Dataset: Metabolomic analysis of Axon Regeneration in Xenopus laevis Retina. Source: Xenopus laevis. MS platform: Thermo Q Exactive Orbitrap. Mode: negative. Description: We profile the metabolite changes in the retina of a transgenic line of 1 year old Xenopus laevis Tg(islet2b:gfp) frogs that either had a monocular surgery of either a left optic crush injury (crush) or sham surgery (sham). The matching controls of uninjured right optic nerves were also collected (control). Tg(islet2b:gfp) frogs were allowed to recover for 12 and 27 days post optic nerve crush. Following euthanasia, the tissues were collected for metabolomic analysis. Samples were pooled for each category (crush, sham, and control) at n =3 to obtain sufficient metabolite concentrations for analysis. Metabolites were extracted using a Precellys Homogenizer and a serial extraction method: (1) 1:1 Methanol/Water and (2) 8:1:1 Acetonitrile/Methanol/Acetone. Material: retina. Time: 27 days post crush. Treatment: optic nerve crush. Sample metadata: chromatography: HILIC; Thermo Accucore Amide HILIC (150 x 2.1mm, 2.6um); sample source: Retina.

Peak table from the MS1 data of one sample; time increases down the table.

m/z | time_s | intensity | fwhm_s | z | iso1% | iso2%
142.8956 | 5 | 3.0e4 | 7 | - | - | -
129.9748 | 5 | 2.8e4 | 4 | - | - | -
316.9480 | 5 | 2.7e4 | 4 | - | - | -
178.8147 | 5 | 2.6e4 | 7 | - | - | -
93.0067 | 5 | 2.5e4 | 4 | - | - | -
102.9556 | 5 | 1.9e4 | 4 | - | - | -
135.9699 | 5 | 1.7e4 | 8 | - | - | -
384.9356 | 5 | 1.7e4 | 4 | - | - | -
144.8939 | 5 | 1.5e4 | 4 | - | - | -
170.9434 | 5 | 1.1e4 | 7 | - | - | -
257.9190 | 5 | 8.2e3 | 7 | - | - | -
238.9315 | 5 | 8.0e3 | 8 | - | - | -
338.8592 | 5 | 6.1e3 | 7 | - | - | -
226.8011 | 5 | 5.1e3 | 9 | - | - | -
191.9282 | 5 | 4.6e3 | 8 | - | - | -
154.9228 | 5 | 4.3e3 | 10 | - | - | -
238.0930 | 5 | 1.8e3 | 8 | - | - | -
307.9608 | 8 | 3.0e4 | 7 | - | - | -
182.8960 | 8 | 2.4e4 | 7 | - | - | -
186.1030 | 8 | 1.8e4 | 7 | - | - | -
176.8166 | 8 | 1.7e4 | 7 | - | - | -
179.9020 | 8 | 1.4e4 | 7 | - | - | -
253.7726 | 8 | 4.7e3 | 9 | - | - | -
216.8766 | 8 | 3.8e3 | 9 | - | - | -
635.5619 | 9 | 1.6e3 | 13 | - | - | -
107.9926 | 13 | 1.0e4 | 5 | - | - | -
82.9706 | 16 | 3.3e4 | 5 | - | - | -
105.9592 | 16 | 9.4e3 | 10 | - | - | -
157.8703 | 17 | 4.1e4 | 5 | - | - | -
305.9633 | 17 | 4.0e4 | 5 | 1 | 14 | 96
248.9604 | 17 | 3.9e4 | 5 | - | - | -
142.8956 | 17 | 3.4e4 | 4 | - | - | -
421.2269 | 17 | 3.2e4 | 5 | 1 | 26 | -
182.8960 | 17 | 2.8e4 | 5 | - | - | -
258.9160 | 17 | 2.8e4 | 5 | - | - | -
159.8686 | 17 | 2.6e4 | 4 | - | - | -
148.0064 | 17 | 2.5e4 | 5 | - | - | -
178.8148 | 17 | 2.5e4 | 5 | - | - | -
214.1345 | 17 | 2.2e4 | 5 | - | - | -
126.8799 | 17 | 2.2e4 | 5 | - | - | -
135.9700 | 17 | 2.1e4 | 5 | - | - | -
235.9259 | 17 | 2.1e4 | 5 | - | - | -
129.9748 | 17 | 2.0e4 | 5 | - | - | -
209.0676 | 17 | 2.0e4 | 7 | - | - | -
186.1031 | 17 | 1.9e4 | 5 | - | - | -
164.0040 | 17 | 1.9e4 | 7 | - | - | -
200.1188 | 17 | 1.9e4 | 5 | 1 | 16 | -
179.9021 | 17 | 1.8e4 | 5 | - | - | -
336.8590 | 17 | 1.8e4 | 5 | - | - | -
176.8166 | 17 | 1.7e4 | 5 | - | - | -
248.8870 | 17 | 1.6e4 | 5 | - | - | -
191.8545 | 17 | 1.6e4 | 6 | - | - | -
232.7638 | 17 | 1.6e4 | 6 | - | - | -
255.8221 | 17 | 1.6e4 | 5 | - | - | -
214.8795 | 17 | 1.5e4 | 5 | - | - | -
257.8192 | 17 | 1.5e4 | 6 | - | - | -
230.7661 | 17 | 1.4e4 | 6 | - | - | -
231.9314 | 17 | 1.4e4 | 5 | - | - | -
309.9584 | 17 | 1.4e4 | 5 | - | - | -
326.8300 | 17 | 1.3e4 | 7 | - | - | -
144.8939 | 17 | 1.3e4 | 6 | - | - | -
264.9346 | 17 | 1.3e4 | 6 | - | - | -
128.8770 | 17 | 1.3e4 | 5 | - | - | -
188.9325 | 17 | 1.3e4 | 6 | - | - | -
234.7613 | 17 | 1.3e4 | 6 | - | - | -
102.9556 | 17 | 1.3e4 | 6 | - | - | -
196.9465 | 17 | 1.2e4 | 8 | - | - | -
173.0843 | 17 | 1.2e4 | 5 | - | - | -
224.8032 | 17 | 1.2e4 | 5 | - | - | -
384.9357 | 17 | 1.1e4 | 6 | - | - | -
171.8703 | 17 | 9.6e3 | 5 | - | - | -
238.9316 | 17 | 9.0e3 | 6 | - | - | -
332.9221 | 17 | 8.9e3 | 4 | - | - | -
138.0045 | 17 | 8.7e3 | 13 | - | - | -
152.9245 | 17 | 8.7e3 | 5 | - | - | -
159.8778 | 17 | 8.6e3 | 4 | - | - | -
325.8332 | 17 | 8.6e3 | 4 | - | - | -
185.8651 | 17 | 8.2e3 | 5 | - | - | -
186.0013 | 17 | 8.1e3 | 6 | - | - | -
316.8010 | 17 | 8.0e3 | 5 | - | - | -
197.8892 | 17 | 7.7e3 | 5 | - | - | -
174.8642 | 17 | 7.5e3 | 6 | - | - | -
335.8621 | 17 | 7.4e3 | 5 | - | - | -
225.8970 | 17 | 7.3e3 | 6 | - | - | -
145.9408 | 17 | 7.2e3 | 5 | - | - | -
119.9458 | 17 | 6.9e3 | 6 | - | - | -
306.7724 | 17 | 6.8e3 | 8 | - | - | -
498.7842 | 17 | 6.4e3 | 6 | - | - | -
108.9344 | 17 | 6.3e3 | 6 | - | - | -
325.1844 | 17 | 6.3e3 | 5 | - | - | -
181.8993 | 17 | 6.2e3 | 6 | - | - | -
326.9035 | 17 | 5.9e3 | 5 | - | - | -
308.7695 | 17 | 5.9e3 | 5 | - | - | -
318.7982 | 17 | 5.8e3 | 6 | - | - | -
250.1116 | 17 | 5.7e3 | 6 | - | - | -
207.9181 | 17 | 5.6e3 | 5 | - | - | -
194.9237 | 17 | 5.6e3 | 6 | - | - | -
232.1090 | 17 | 5.4e3 | 5 | - | - | -
182.8993 | 17 | 5.4e3 | 4 | - | - | -
338.8593 | 17 | 5.3e3 | 6 | - | - | -
236.7588 | 17 | 5.2e3 | 6 | - | - | -
118.0035 | 17 | 5.1e3 | 6 | - | - | -
258.0465 | 17 | 5.0e3 | 6 | - | - | -
255.7706 | 17 | 4.9e3 | 6 | - | - | -
216.8767 | 17 | 4.9e3 | 6 | - | - | -
135.9118 | 17 | 4.8e3 | 4 | - | - | -
259.8162 | 17 | 4.8e3 | 17 | - | - | -
206.0124 | 17 | 4.7e3 | 6 | - | - | -
257.9190 | 17 | 4.5e3 | 6 | - | - | -
240.8552 | 17 | 4.5e3 | 7 | - | - | -
383.1573 | 17 | 4.3e3 | 8 | - | - | -
117.0182 | 17 | 4.2e3 | 6 | - | - | -
222.0801 | 17 | 4.1e3 | 6 | - | - | -
191.9284 | 17 | 4.1e3 | 6 | - | - | -
116.9274 | 17 | 4.0e3 | 6 | - | - | -
124.0063 | 17 | 3.9e3 | 4 | - | - | -
182.8098 | 17 | 3.9e3 | 6 | - | - | -
130.9566 | 17 | 3.8e3 | 4 | - | - | -
315.8044 | 17 | 3.8e3 | 8 | - | - | -
100.9038 | 17 | 3.7e3 | 8 | - | - | -
386.8414 | 17 | 3.7e3 | 4 | - | - | -
154.9228 | 17 | 3.7e3 | 8 | - | - | -
161.8749 | 17 | 3.7e3 | 19 | - | - | -
334.8641 | 17 | 3.6e3 | 10 | - | - | -
174.9554 | 17 | 3.6e3 | 7 | - | - | -
183.8477 | 17 | 3.5e3 | 4 | - | - | -
143.8641 | 17 | 3.3e3 | 4 | - | - | -
245.9473 | 17 | 3.0e3 | 6 | - | - | -
249.9421 | 17 | 3.0e3 | 22 | - | - | -
231.0708 | 17 | 2.5e3 | 18 | - | - | -
110.9326 | 17 | 2.5e3 | 6 | - | - | -
316.8746 | 17 | 2.5e3 | 32 | - | - | -
89.0231 | 17 | 2.4e3 | 4 | - | - | -
254.9056 | 17 | 2.2e3 | 7 | - | - | -
115.0025 | 17 | 2.0e3 | 6 | - | - | -
227.8941 | 17 | 2.0e3 | 10 | - | - | -
87.7113 | 17 | 1.9e3 | 29 | - | - | -
124.8935 | 17 | 1.6e3 | 15 | - | - | -
134.8678 | 20 | 9.7e3 | 8 | - | - | -
317.8013 | 20 | 4.4e3 | 9 | - | - | -
253.7726 | 20 | 3.4e3 | 16 | - | - | -
789.3929 | 20 | 2.8e3 | 16 | - | - | -
199.8864 | 20 | 2.8e3 | 8 | - | - | -
297.8273 | 20 | 2.2e3 | 27 | - | - | -
789.4054 | 23 | 2.0e3 | 5 | - | - | -
158.8458 | 24 | 2.4e4 | 4 | - | - | -
129.9748 | 24 | 1.0e4 | 4 | - | - | -
209.0613 | 24 | 2.6e3 | 13 | - | - | -
105.9592 | 26 | 9.8e3 | 6 | - | - | -
172.8671 | 27 | 4.1e4 | 4 | - | - | -
189.9310 | 27 | 3.3e4 | 3 | - | - | -
307.9608 | 27 | 3.1e4 | 8 | - | - | -
128.9585 | 27 | 2.7e4 | 3 | - | - | -
182.8960 | 27 | 2.2e4 | 4 | - | - | -
159.8685 | 27 | 2.2e4 | 8 | - | - | -
178.8148 | 27 | 1.9e4 | 8 | - | - | -
316.9481 | 27 | 1.9e4 | 3 | - | - | -
258.9160 | 27 | 1.7e4 | 3 | - | - | -
235.9259 | 27 | 1.6e4 | 4 | - | - | -
166.8324 | 27 | 1.5e4 | 4 | - | - | -
230.7661 | 27 | 1.5e4 | 6 | - | - | -
126.8799 | 27 | 1.4e4 | 4 | - | - | -
336.8590 | 27 | 1.4e4 | 6 | - | - | -
176.8166 | 27 | 1.4e4 | 4 | - | - | -
234.7614 | 27 | 1.2e4 | 3 | - | - | -
179.9021 | 27 | 1.2e4 | 4 | - | - | -
264.9345 | 27 | 1.1e4 | 7 | - | - | -
231.9314 | 27 | 1.0e4 | 8 | - | - | -
214.8796 | 27 | 9.8e3 | 6 | - | - | -
256.0495 | 27 | 9.6e3 | 4 | - | - | -
248.8870 | 27 | 9.5e3 | 8 | - | - | -
255.8220 | 27 | 9.2e3 | 4 | - | - | -
332.9221 | 27 | 7.9e3 | 8 | - | - | -
173.0844 | 27 | 7.7e3 | 7 | - | - | -
335.8621 | 27 | 7.3e3 | 13 | - | - | -
152.9245 | 27 | 7.0e3 | 6 | - | - | -
185.8651 | 27 | 7.0e3 | 6 | - | - | -
197.8893 | 27 | 6.7e3 | 12 | - | - | -
316.8011 | 27 | 6.3e3 | 5 | - | - | -
238.8581 | 27 | 5.7e3 | 9 | - | - | -
207.9182 | 27 | 5.7e3 | 6 | - | - | -
171.8308 | 27 | 5.4e3 | 9 | - | - | -
257.9191 | 27 | 5.3e3 | 9 | - | - | -
194.9238 | 27 | 5.2e3 | 20 | - | - | -
178.9036 | 27 | 4.8e3 | 15 | - | - | -
225.8970 | 27 | 4.7e3 | 21 | - | - | -
308.7696 | 27 | 4.5e3 | 6 | - | - | -
250.8841 | 27 | 4.1e3 | 7 | - | - | -
172.0831 | 27 | 3.9e3 | 8 | - | - | -
383.1573 | 27 | 3.8e3 | 12 | - | - | -
520.9105 | 27 | 3.6e3 | 13 | - | - | -
182.8993 | 27 | 3.3e3 | 26 | - | - | -
107.9927 | 28 | 2.1e4 | 6 | - | - | -
144.9908 | 28 | 1.6e4 | 45 | - | - | -
177.8648 | 28 | 1.3e4 | 18 | - | - | -
169.8731 | 28 | 6.1e3 | 4 | - | - | -
246.1248 | 28 | 2.7e3 | 9 | - | - | -
87.7106 | 28 | 2.6e3 | 10 | - | - | -
277.1307 | 28 | 2.4e3 | 15 | - | - | -
87.7125 | 29 | 2.0e3 | 29 | - | - | -
248.9604 | 31 | 3.9e4 | 4 | - | - | -
137.0081 | 31 | 3.8e4 | 4 | - | - | -
128.9585 | 31 | 3.5e4 | 4 | - | - | -
305.9633 | 31 | 3.1e4 | 18 | - | - | -
142.8957 | 31 | 2.5e4 | 5 | - | - | -
93.0067 | 31 | 2.2e4 | 7 | - | - | -
186.1030 | 31 | 1.2e4 | 8 | - | - | -
144.8939 | 31 | 1.2e4 | 7 | - | - | -
309.9584 | 31 | 1.1e4 | 5 | - | - | -
98.9056 | 31 | 8.0e3 | 8 | - | - | -
114.9887 | 31 | 6.2e3 | 20 | - | - | -
135.0037 | 31 | 3.5e3 | 19 | - | - | -
100.9026 | 31 | 3.5e3 | 5 | - | - | -
92.9268 | 31 | 3.3e3 | 9 | - | - | -
265.8511 | 31 | 2.6e3 | 22 | - | - | -
177.8647 | 32 | 1.1e4 | 6 | - | - | -
138.0046 | 32 | 7.7e3 | 9 | - | - | -
312.9730 | 32 | 4.1e3 | 21 | - | - | -
594.3222 | 32 | 3.2e3 | 24 | - | - | -
314.1124 | 32 | 1.8e3 | 30 | - | - | -
209.0038 | 32 | 1.7e3 | 22 | - | - | -
156.8766 | 33 | 1.7e3 | 23 | - | - | -
180.9723 | 35 | 3.6e4 | 4 | - | - | -
128.9585 | 35 | 2.4e4 | 5 | - | - | -
142.8956 | 35 | 2.2e4 | 4 | - | - | -
179.8617 | 35 | 7.2e3 | 17 | - | - | -
134.8679 | 35 | 5.2e3 | 4 | - | - | -
166.0038 | 35 | 2.9e3 | 16 | - | - | -
144.9423 | 35 | 2.4e3 | 20 | - | - | -
121.9120 | 35 | 1.7e3 | 17 | - | - | -
130.9914 | 35 | 1.6e3 | 19 | - | - | -
244.9853 | 36 | 3.3e4 | 22 | 1 | 7 | -
167.8359 | 36 | 1.6e4 | 21 | - | - | -
105.9592 | 36 | 9.8e3 | 16 | - | - | -
178.9766 | 36 | 9.0e3 | 7 | - | - | -
144.8927 | 36 | 8.7e3 | 13 | - | - | -
258.9848 | 36 | 8.0e3 | 20 | - | - | -
178.8797 | 36 | 6.3e3 | 16 | - | - | -
259.0011 | 36 | 5.6e3 | 18 | - | - | -
391.1891 | 36 | 5.0e3 | 16 | - | - | -
262.9761 | 36 | 4.8e3 | 20 | - | - | -
160.8685 | 36 | 2.8e3 | 9 | - | - | -
141.8940 | 36 | 1.5e3 | 8 | - | - | -
107.9926 | 37 | 2.0e4 | 7 | - | - | -
171.8313 | 37 | 5.7e3 | 18 | - | - | -
126.9348 | 37 | 4.3e3 | 8 | - | - | -
169.8343 | 37 | 3.7e3 | 15 | - | - | -
181.8601 | 37 | 3.6e3 | 19 | - | - | -
154.9228 | 37 | 2.8e3 | 7 | - | - | -
231.8291 | 37 | 2.6e3 | 9 | - | - | -
189.8915 | 37 | 2.1e3 | 7 | - | - | -
126.9039 | 37 | 2.0e3 | 9 | - | - | -
196.8521 | 37 | 1.8e3 | 18 | - | - | -
298.9431 | 38 | 2.0e4 | 5 | - | - | -
386.0748 | 38 | 1.2e4 | 15 | 1 | 16 | -
381.1602 | 38 | 1.1e4 | 13 | - | - | -
148.9516 | 38 | 1.0e4 | 3 | - | - | -
336.0780 | 38 | 4.1e3 | 17 | - | - | -
418.0809 | 38 | 3.2e3 | 5 | - | - | -
121.0032 | 38 | 2.0e3 | 15 | - | - | -
231.0707 | 38 | 1.5e3 | 9 | - | - | -
139.0009 | 39 | 3.6e4 | 14 | - | - | -
157.8703 | 39 | 2.9e4 | 14 | - | - | -
189.9310 | 39 | 2.7e4 | 6 | - | - | -
142.8957 | 39 | 2.7e4 | 9 | - | - | -
182.8960 | 39 | 2.1e4 | 8 | - | - | -
159.8685 | 39 | 2.0e4 | 14 | - | - | -
123.9010 | 39 | 1.9e4 | 12 | - | - | -
186.1030 | 39 | 1.6e4 | 6 | 1 | 14 | -
164.0040 | 39 | 1.6e4 | 14 | - | - | -
135.9700 | 39 | 1.4e4 | 21 | - | - | -
200.1188 | 39 | 1.4e4 | 8 | 1 | 9 | -
163.8387 | 39 | 1.1e4 | 14 | - | - | -
191.8545 | 39 | 1.1e4 | 8 | - | - | -
125.8991 | 39 | 8.5e3 | 9 | - | - | -
193.8149 | 39 | 8.4e3 | 4 | - | - | -
128.8770 | 39 | 7.9e3 | 8 | - | - | -
125.8980 | 39 | 6.1e3 | 9 | - | - | -
132.8704 | 39 | 5.5e3 | 13 | - | - | -
325.8332 | 39 | 5.2e3 | 19 | - | - | -
190.0035 | 39 | 4.7e3 | 5 | - | - | -
300.0966 | 39 | 4.1e3 | 5 | - | - | -
306.9193 | 39 | 3.9e3 | 13 | - | - | -
253.7726 | 39 | 3.7e3 | 6 | - | - | -
136.8647 | 39 | 3.6e3 | 9 | - | - | -
328.1280 | 39 | 3.5e3 | 15 | - | - | -
182.8098 | 39 | 3.0e3 | 14 | - | - | -
248.8025 | 39 | 2.8e3 | 10 | - | - | -
316.7265 | 39 | 2.6e3 | 21 | - | - | -
328.8272 | 39 | 2.6e3 | 13 | - | - | -
215.1380 | 39 | 2.6e3 | 14 | - | - | -
327.8303 | 39 | 2.3e3 | 21 | - | - | -
345.1834 | 39 | 2.2e3 | 25 | - | - | -
112.9874 | 39 | 2.0e3 | 9 | - | - | -
132.8834 | 39 | 1.9e3 | 9 | - | - | -
146.9073 | 39 | 1.7e3 | 16 | - | - | -
209.0613 | 39 | 1.7e3 | 10 | - | - | -
264.1355 | 39 | 1.6e3 | 15 | - | - | -
394.8175 | 39 | 1.6e3 | 10 | - | - | -
227.7935 | 40 | 2.0e4 | 13 | - | - | -
168.9885 | 40 | 1.3e4 | 22 | - | - | -
312.7314 | 40 | 1.2e4 | 9 | - | - | -
244.8067 | 40 | 1.1e4 | 9 | - | - | -
132.8695 | 40 | 1.1e4 | 9 | - | - | -
246.8050 | 40 | 1.0e4 | 9 | - | - | -
138.0046 | 40 | 8.6e3 | 7 | - | - | -
314.7290 | 40 | 7.7e3 | 14 | - | - | -
310.7334 | 40 | 7.0e3 | 9 | - | - | -
187.8936 | 40 | 5.0e3 | 22 | - | - | -
229.7907 | 40 | 4.0e3 | 9 | - | - | -
139.8960 | 40 | 2.3e3 | 14 | - | - | -
233.8273 | 40 | 1.8e3 | 9 | - | - | -
452.9232 | 42 | 4.6e3 | 13 | - | - | -
267.7481 | 42 | 3.4e3 | 17 | - | - | -
197.9627 | 42 | 3.4e3 | 17 | - | - | -
400.9096 | 42 | 3.3e3 | 22 | - | - | -
468.8971 | 42 | 1.9e3 | 9 | - | - | -
87.7127 | 44 | 1.6e3 | 13 | - | - | -
180.8989 | 45 | 4.0e4 | 6 | - | - | -
157.8714 | 45 | 3.4e4 | 5 | - | - | -
248.9605 | 45 | 3.2e4 | 10 | - | - | -
128.9585 | 45 | 2.7e4 | 5 | - | - | -
316.9480 | 45 | 1.6e4 | 9 | - | - | -
129.9748 | 45 | 1.4e4 | 16 | - | - | -
238.9315 | 45 | 5.9e3 | 18 | - | - | -
146.9650 | 45 | 4.4e3 | 16 | - | - | -
127.8962 | 45 | 3.2e3 | 14 | - | - | -
186.9175 | 45 | 2.9e3 | 9 | - | - | -
181.8600 | 45 | 2.6e3 | 5 | - | - | -
172.9405 | 45 | 2.5e3 | 12 | - | - | -
307.7725 | 45 | 1.7e3 | 6 | - | - | -
227.8941 | 45 | 1.6e3 | 8 | - | - | -
224.9825 | 45 | 1.5e3 | 23 | - | - | -
269.7461 | 45 | 1.5e3 | 19 | - | - | -
187.0412 | 46 | 1.9e4 | 10 | - | - | -
102.9556 | 46 | 1.3e4 | 6 | - | - | -
325.1844 | 46 | 7.8e3 | 8 | 1 | 20 | -
264.9346 | 46 | 6.9e3 | 14 | - | - | -
118.0134 | 46 | 5.6e3 | 8 | - | - | -
311.1688 | 46 | 5.4e3 | 6 | - | - | -
224.9707 | 46 | 3.2e3 | 7 | - | - | -
90.9790 | 46 | 3.0e3 | 8 | - | - | -
297.1530 | 46 | 2.5e3 | 7 | - | - | -
87.7137 | 46 | 2.1e3 | 12 | - | - | -
265.9508 | 46 | 1.8e3 | 10 | - | - | -
145.9488 | 46 | 1.7e3 | 10 | - | - | -
81.9769 | 46 | 1.6e3 | 7 | - | - | -
87.7124 | 46 | 1.6e3 | 20 | - | - | -
274.8901 | 46 | 1.5e3 | 8 | - | - | -
318.7373 | 47 | 1.6e3 | 4 | - | - | -
107.9926 | 48 | 2.8e4 | 9 | - | - | -
235.9259 | 48 | 8.2e3 | 6 | - | - | -
180.9722 | 50 | 2.5e4 | 4 | - | - | -
157.8715 | 50 | 2.0e4 | 3 | - | - | -
200.8049 | 50 | 7.1e3 | 6 | - | - | -
287.7466 | 51 | 2.1e3 | 6 | - | - | -
789.4204 | 52 | 2.3e3 | 16 | - | - | -
192.9281 | 54 | 1.8e3 | 5 | - | - | -
87.7138 | 55 | 2.0e3 | 15 | - | - | -
789.3913 | 55 | 1.8e3 | 6 | - | - | -
82.9706 | 56 | 3.7e4 | 3 | - | - | -
180.8989 | 57 | 4.0e4 | 4 | - | - | -
180.9723 | 57 | 3.7e4 | 4 | - | - | -
421.2269 | 57 | 3.1e4 | 4 | - | - | -
187.0413 | 57 | 2.9e4 | 6 | - | - | -
137.0081 | 57 | 2.6e4 | 3 | - | - | -
248.9604 | 57 | 2.3e4 | 4 | - | - | -
161.8416 | 57 | 2.2e4 | 4 | - | - | -
218.0931 | 57 | 2.2e4 | 4 | - | - | -
146.9377 | 57 | 2.1e4 | 4 | - | - | -
189.9309 | 57 | 2.1e4 | 4 | - | - | -
138.8591 | 57 | 2.0e4 | 4 | - | - | -
126.8799 | 57 | 2.0e4 | 4 | - | - | -
128.9585 | 57 | 1.9e4 | 4 | - | - | -
325.1844 | 57 | 1.9e4 | 4 | 1 | 18 | -
173.0906 | 57 | 1.8e4 | 4 | - | - | -
265.1480 | 57 | 1.8e4 | 5 | 1 | 16 | -
258.9160 | 57 | 1.4e4 | 4 | - | - | -
135.9699 | 57 | 1.3e4 | 7 | - | - | -
128.8770 | 57 | 1.3e4 | 4 | - | - | -
139.0009 | 57 | 1.3e4 | 13 | - | - | -
231.9314 | 57 | 1.2e4 | 4 | - | - | -
174.8642 | 57 | 1.2e4 | 4 | - | - | -
157.8716 | 57 | 1.2e4 | 5 | - | - | -
336.8590 | 57 | 1.1e4 | 4 | - | - | -
316.9480 | 57 | 1.1e4 | 4 | - | - | -
129.9747 | 57 | 1.0e4 | 4 | - | - | -
102.9556 | 57 | 1.0e4 | 4 | - | - | -
311.1689 | 57 | 9.5e3 | 5 | - | - | -
196.8108 | 57 | 9.5e3 | 14 | - | - | -
257.8192 | 57 | 8.6e3 | 4 | - | - | -
326.8301 | 57 | 8.5e3 | 4 | - | - | -
179.9021 | 57 | 8.0e3 | 4 | - | - | -
142.8957 | 57 | 7.3e3 | 4 | - | - | -
255.8221 | 57 | 7.3e3 | 5 | - | - | -
196.9464 | 57 | 7.2e3 | 4 | - | - | -
159.8684 | 57 | 7.1e3 | 4 | - | - | -
126.9039 | 57 | 6.7e3 | 5 | - | - | -
186.0449 | 57 | 6.6e3 | 14 | - | - | -
339.2000 | 57 | 6.5e3 | 4 | - | - | -
